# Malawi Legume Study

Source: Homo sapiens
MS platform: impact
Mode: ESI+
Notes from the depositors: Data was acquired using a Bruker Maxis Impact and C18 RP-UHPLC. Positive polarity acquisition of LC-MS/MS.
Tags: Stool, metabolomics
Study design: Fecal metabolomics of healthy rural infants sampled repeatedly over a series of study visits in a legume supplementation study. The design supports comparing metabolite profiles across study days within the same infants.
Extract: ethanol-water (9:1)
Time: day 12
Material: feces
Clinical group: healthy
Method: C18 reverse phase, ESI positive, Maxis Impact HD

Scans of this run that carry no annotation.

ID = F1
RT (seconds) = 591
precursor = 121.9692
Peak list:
moz:82.945; i:6
moz:121.971; i:100
$$$$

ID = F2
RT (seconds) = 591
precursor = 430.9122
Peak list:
moz:90.969; i:9
moz:90.982; i:28
moz:115.966; i:8
moz:158.968; i:43
moz:168.016; i:7
moz:173.026; i:6
moz:225.029; i:12
moz:226.927; i:10
moz:226.954; i:100
moz:227.126; i:11
moz:227.962; i:7
moz:386.979; i:7
moz:427.997; i:7
moz:428.313; i:16
moz:428.450; i:7
moz:429.272; i:17
moz:429.313; i:15
moz:429.368; i:11
$$$$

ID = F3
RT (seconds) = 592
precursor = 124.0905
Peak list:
moz:82.071; i:1
moz:83.063; i:2
moz:109.093; i:1
moz:124.091; i:100
$$$$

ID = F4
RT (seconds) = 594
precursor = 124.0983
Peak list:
moz:83.062; i:71
moz:97.082; i:79
moz:107.062; i:100
moz:122.073; i:68
$$$$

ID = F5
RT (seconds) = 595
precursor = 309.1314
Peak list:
moz:200.113; i:10
moz:236.123; i:4
moz:238.135; i:5
moz:240.964; i:6
moz:249.148; i:4
moz:250.145; i:9
moz:251.085; i:6
moz:265.157; i:4
moz:293.168; i:7
moz:307.119; i:5
moz:309.132; i:100
$$$$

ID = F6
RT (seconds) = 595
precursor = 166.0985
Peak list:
moz:84.050; i:6
moz:109.092; i:8
moz:124.092; i:74
moz:125.093; i:6
moz:166.101; i:100
$$$$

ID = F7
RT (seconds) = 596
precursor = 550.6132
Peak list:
moz:146.017; i:12
moz:204.145; i:10
moz:211.046; i:14
moz:226.948; i:10
moz:264.265; i:13
moz:272.197; i:10
moz:282.283; i:15
moz:296.329; i:17
moz:298.348; i:100
moz:299.307; i:12
moz:299.344; i:10
moz:300.290; i:31
moz:322.999; i:11
moz:386.751; i:14
moz:413.229; i:13
moz:475.253; i:10
moz:532.025; i:11
moz:548.557; i:16
$$$$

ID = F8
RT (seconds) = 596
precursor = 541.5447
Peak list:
moz:95.092; i:7
moz:151.153; i:7
moz:200.953; i:8
moz:208.195; i:11
moz:256.260; i:10
moz:264.266; i:16
moz:270.278; i:14
moz:271.289; i:7
moz:282.283; i:68
moz:283.280; i:11
moz:284.298; i:14
moz:285.272; i:8
moz:300.292; i:100
moz:301.291; i:26
moz:312.328; i:8
moz:375.007; i:7
moz:539.383; i:9
moz:541.543; i:70
$$$$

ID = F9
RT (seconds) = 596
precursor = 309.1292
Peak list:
moz:90.982; i:5
moz:91.985; i:5
moz:149.063; i:7
moz:149.139; i:5
moz:225.081; i:6
moz:267.163; i:4
moz:270.279; i:4
moz:307.154; i:5
moz:309.133; i:100
$$$$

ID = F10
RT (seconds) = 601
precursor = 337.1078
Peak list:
moz:150.128; i:6
moz:158.968; i:6
moz:167.035; i:4
moz:171.117; i:5
moz:187.109; i:5
moz:257.152; i:4
moz:268.992; i:4
moz:279.080; i:4
moz:334.990; i:4
moz:335.185; i:7
moz:335.211; i:11
moz:335.306; i:3
moz:337.104; i:100
$$$$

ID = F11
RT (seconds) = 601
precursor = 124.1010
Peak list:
moz:76.079; i:84
moz:110.944; i:100
$$$$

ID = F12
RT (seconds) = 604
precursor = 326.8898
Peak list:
moz:90.981; i:100
moz:120.992; i:5
moz:125.133; i:7
moz:158.970; i:21
moz:159.966; i:4
moz:174.138; i:6
moz:176.976; i:3
moz:188.911; i:4
moz:190.901; i:3
moz:191.020; i:5
moz:237.152; i:6
moz:261.891; i:3
moz:263.888; i:4
$$$$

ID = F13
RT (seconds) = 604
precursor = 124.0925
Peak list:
moz:83.067; i:5
moz:100.952; i:2
moz:121.971; i:1
moz:124.091; i:100
$$$$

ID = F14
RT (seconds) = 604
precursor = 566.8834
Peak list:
moz:148.112; i:11
moz:226.954; i:52
moz:227.962; i:12
moz:246.233; i:9
moz:264.274; i:9
moz:282.281; i:88
moz:283.285; i:21
moz:294.939; i:20
moz:298.280; i:20
moz:300.289; i:100
moz:301.292; i:20
moz:312.324; i:17
moz:313.324; i:8
moz:362.926; i:24
moz:363.943; i:10
moz:521.189; i:8
moz:526.977; i:8
moz:548.520; i:9
$$$$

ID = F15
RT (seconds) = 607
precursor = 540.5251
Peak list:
moz:90.982; i:10
moz:157.117; i:9
moz:158.975; i:9
moz:177.875; i:8
moz:192.168; i:12
moz:256.271; i:19
moz:264.263; i:17
moz:270.280; i:13
moz:282.283; i:100
moz:283.286; i:20
moz:284.290; i:22
moz:285.266; i:12
moz:299.305; i:11
moz:300.291; i:90
moz:301.294; i:20
moz:336.930; i:13
moz:457.260; i:9
moz:538.523; i:16
$$$$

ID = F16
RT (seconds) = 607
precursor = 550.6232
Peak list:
moz:98.111; i:18
moz:106.972; i:16
moz:139.157; i:17
moz:154.971; i:22
moz:205.197; i:16
moz:216.932; i:16
moz:226.112; i:16
moz:255.164; i:21
moz:276.796; i:23
moz:282.279; i:29
moz:297.345; i:20
moz:298.264; i:17
moz:298.344; i:100
moz:299.285; i:20
moz:299.358; i:20
moz:315.314; i:16
moz:480.973; i:16
moz:548.387; i:31
$$$$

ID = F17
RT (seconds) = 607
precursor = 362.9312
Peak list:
moz:90.982; i:61
moz:158.938; i:5
moz:158.967; i:87
moz:182.894; i:6
moz:184.893; i:5
moz:195.052; i:6
moz:220.981; i:4
moz:226.954; i:100
moz:229.040; i:3
moz:230.968; i:5
moz:322.966; i:4
moz:345.275; i:4
moz:361.174; i:12
moz:361.245; i:3
$$$$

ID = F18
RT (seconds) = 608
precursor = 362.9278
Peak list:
moz:90.982; i:61
moz:158.967; i:68
moz:226.914; i:4
moz:226.954; i:100
moz:227.956; i:4
moz:275.064; i:7
moz:294.945; i:4
moz:314.975; i:4
moz:322.970; i:3
moz:361.143; i:5
$$$$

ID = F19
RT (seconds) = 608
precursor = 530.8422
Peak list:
moz:90.981; i:30
moz:149.102; i:7
moz:158.969; i:33
moz:159.948; i:6
moz:173.020; i:6
moz:226.951; i:100
moz:294.941; i:7
moz:297.192; i:7
moz:322.971; i:6
moz:336.989; i:7
moz:362.943; i:9
moz:375.317; i:6
moz:394.891; i:8
moz:462.966; i:9
moz:475.344; i:6
moz:486.977; i:7
moz:528.555; i:7
moz:530.836; i:9
$$$$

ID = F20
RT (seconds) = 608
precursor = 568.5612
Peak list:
moz:158.967; i:4
moz:226.952; i:12
moz:254.281; i:3
moz:264.274; i:5
moz:270.288; i:5
moz:282.280; i:18
moz:294.944; i:3
moz:298.272; i:3
moz:300.291; i:47
moz:301.296; i:11
moz:310.306; i:2
moz:312.327; i:7
moz:362.928; i:9
moz:430.913; i:3
moz:550.549; i:2
moz:566.497; i:3
moz:566.556; i:17
moz:568.568; i:100
$$$$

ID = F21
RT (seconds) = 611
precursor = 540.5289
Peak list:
moz:86.066; i:2
moz:90.981; i:3
moz:200.954; i:6
moz:243.942; i:2
moz:244.166; i:3
moz:253.279; i:2
moz:254.263; i:2
moz:254.285; i:3
moz:264.272; i:2
moz:265.279; i:2
moz:282.281; i:20
moz:282.848; i:2
moz:284.294; i:5
moz:300.291; i:24
moz:301.297; i:12
moz:502.250; i:2
moz:538.516; i:8
moz:540.537; i:100
$$$$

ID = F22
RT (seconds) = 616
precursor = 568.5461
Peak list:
moz:158.968; i:7
moz:226.953; i:22
moz:252.266; i:7
moz:254.281; i:5
moz:264.271; i:19
moz:270.278; i:10
moz:282.282; i:61
moz:283.286; i:11
moz:294.939; i:9
moz:298.270; i:7
moz:300.291; i:100
moz:301.288; i:11
moz:311.303; i:5
moz:312.338; i:6
moz:313.330; i:6
moz:362.923; i:12
moz:430.916; i:9
moz:566.554; i:33
$$$$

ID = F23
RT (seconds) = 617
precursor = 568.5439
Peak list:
moz:158.966; i:5
moz:226.931; i:7
moz:226.958; i:19
moz:252.264; i:8
moz:264.269; i:15
moz:270.281; i:12
moz:282.280; i:51
moz:283.283; i:12
moz:300.254; i:7
moz:300.292; i:100
moz:301.299; i:25
moz:310.312; i:6
moz:312.327; i:18
moz:313.339; i:8
moz:362.924; i:9
moz:430.921; i:5
moz:550.557; i:9
moz:566.549; i:33
$$$$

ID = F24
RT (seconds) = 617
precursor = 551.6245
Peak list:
moz:106.970; i:3
moz:124.116; i:4
moz:216.926; i:4
moz:254.253; i:3
moz:284.291; i:4
moz:284.801; i:3
moz:298.350; i:29
moz:300.289; i:4
moz:302.283; i:3
moz:308.293; i:4
moz:345.232; i:4
moz:375.844; i:4
moz:416.973; i:4
moz:477.899; i:3
moz:495.194; i:4
moz:545.356; i:6
moz:548.617; i:3
moz:551.631; i:100
$$$$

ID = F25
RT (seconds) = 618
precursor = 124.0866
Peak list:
moz:82.071; i:62
moz:83.066; i:66
moz:83.073; i:79
moz:105.052; i:100
moz:106.066; i:72
moz:107.064; i:79
$$$$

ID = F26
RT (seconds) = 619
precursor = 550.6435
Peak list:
moz:95.095; i:11
moz:175.150; i:13
moz:244.974; i:11
moz:252.266; i:22
moz:260.032; i:11
moz:264.284; i:19
moz:293.128; i:11
moz:298.245; i:14
moz:298.345; i:100
moz:300.358; i:16
moz:314.309; i:11
moz:323.103; i:11
moz:383.964; i:14
moz:491.048; i:11
moz:507.372; i:12
moz:508.972; i:16
moz:547.377; i:15
moz:548.417; i:14
$$$$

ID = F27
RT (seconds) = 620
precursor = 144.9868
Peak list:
moz:121.971; i:100
moz:123.972; i:4
moz:131.966; i:11
moz:144.985; i:27
$$$$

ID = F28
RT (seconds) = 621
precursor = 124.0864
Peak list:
moz:80.058; i:36
moz:81.052; i:71
moz:82.071; i:43
moz:83.027; i:55
moz:83.065; i:100
$$$$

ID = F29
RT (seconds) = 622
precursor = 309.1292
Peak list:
moz:121.068; i:5
moz:200.048; i:8
moz:237.112; i:6
moz:240.968; i:5
moz:251.123; i:6
moz:268.261; i:6
moz:307.256; i:7
moz:309.129; i:100
$$$$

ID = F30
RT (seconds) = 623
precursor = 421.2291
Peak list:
moz:146.988; i:27
moz:164.061; i:45
moz:218.031; i:29
moz:221.066; i:55
moz:321.148; i:100
moz:335.029; i:50
moz:362.178; i:29
moz:374.258; i:31
moz:401.072; i:34
moz:418.944; i:39
moz:419.239; i:60
moz:419.317; i:52
$$$$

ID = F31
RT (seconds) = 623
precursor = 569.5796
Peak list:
moz:91.063; i:6
moz:123.119; i:11
moz:264.272; i:19
moz:270.280; i:16
moz:280.272; i:7
moz:282.280; i:87
moz:283.284; i:34
moz:300.247; i:7
moz:300.291; i:100
moz:301.295; i:24
moz:310.312; i:7
moz:312.324; i:23
moz:328.324; i:8
moz:548.539; i:9
moz:566.553; i:28
moz:566.636; i:8
moz:567.490; i:9
moz:567.561; i:28
$$$$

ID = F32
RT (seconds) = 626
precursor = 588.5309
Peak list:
moz:136.972; i:5
moz:152.102; i:4
moz:212.998; i:4
moz:219.008; i:5
moz:242.285; i:5
moz:287.149; i:5
moz:305.247; i:5
moz:338.165; i:5
moz:381.708; i:5
moz:494.895; i:5
moz:524.005; i:6
moz:550.954; i:5
moz:567.782; i:7
moz:585.498; i:7
moz:586.552; i:5
moz:586.598; i:4
moz:587.003; i:5
moz:588.527; i:100
$$$$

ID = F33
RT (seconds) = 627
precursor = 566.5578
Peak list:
moz:226.955; i:29
moz:252.274; i:10
moz:264.275; i:71
moz:264.326; i:10
moz:265.273; i:40
moz:270.284; i:16
moz:282.280; i:24
moz:283.280; i:17
moz:298.271; i:25
moz:300.290; i:100
moz:301.297; i:16
moz:312.326; i:23
moz:362.925; i:17
moz:548.542; i:40
moz:549.535; i:11
moz:563.328; i:14
moz:564.383; i:11
moz:566.557; i:52
$$$$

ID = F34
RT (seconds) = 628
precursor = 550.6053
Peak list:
moz:99.124; i:17
moz:129.121; i:21
moz:133.031; i:17
moz:209.087; i:22
moz:209.126; i:20
moz:241.057; i:18
moz:264.272; i:31
moz:269.033; i:14
moz:282.272; i:16
moz:298.348; i:100
moz:299.354; i:15
moz:320.226; i:16
moz:421.003; i:18
moz:506.958; i:14
moz:509.190; i:14
moz:547.416; i:21
moz:547.510; i:19
moz:547.591; i:16
$$$$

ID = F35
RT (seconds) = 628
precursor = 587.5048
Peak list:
moz:176.009; i:7
moz:281.968; i:12
moz:285.073; i:8
moz:286.991; i:7
moz:332.316; i:7
moz:376.315; i:7
moz:420.885; i:7
moz:424.235; i:7
moz:545.005; i:8
moz:550.968; i:10
moz:578.435; i:7
moz:584.403; i:7
moz:584.546; i:23
moz:584.580; i:11
moz:584.702; i:7
moz:585.235; i:7
moz:585.542; i:12
moz:587.512; i:100
$$$$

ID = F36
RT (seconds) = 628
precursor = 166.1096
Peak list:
moz:124.091; i:100
moz:125.085; i:14
moz:148.084; i:10
moz:152.017; i:17
$$$$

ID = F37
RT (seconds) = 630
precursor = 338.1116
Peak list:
moz:228.958; i:18
moz:269.137; i:23
moz:279.124; i:23
moz:336.187; i:39
moz:338.110; i:100
$$$$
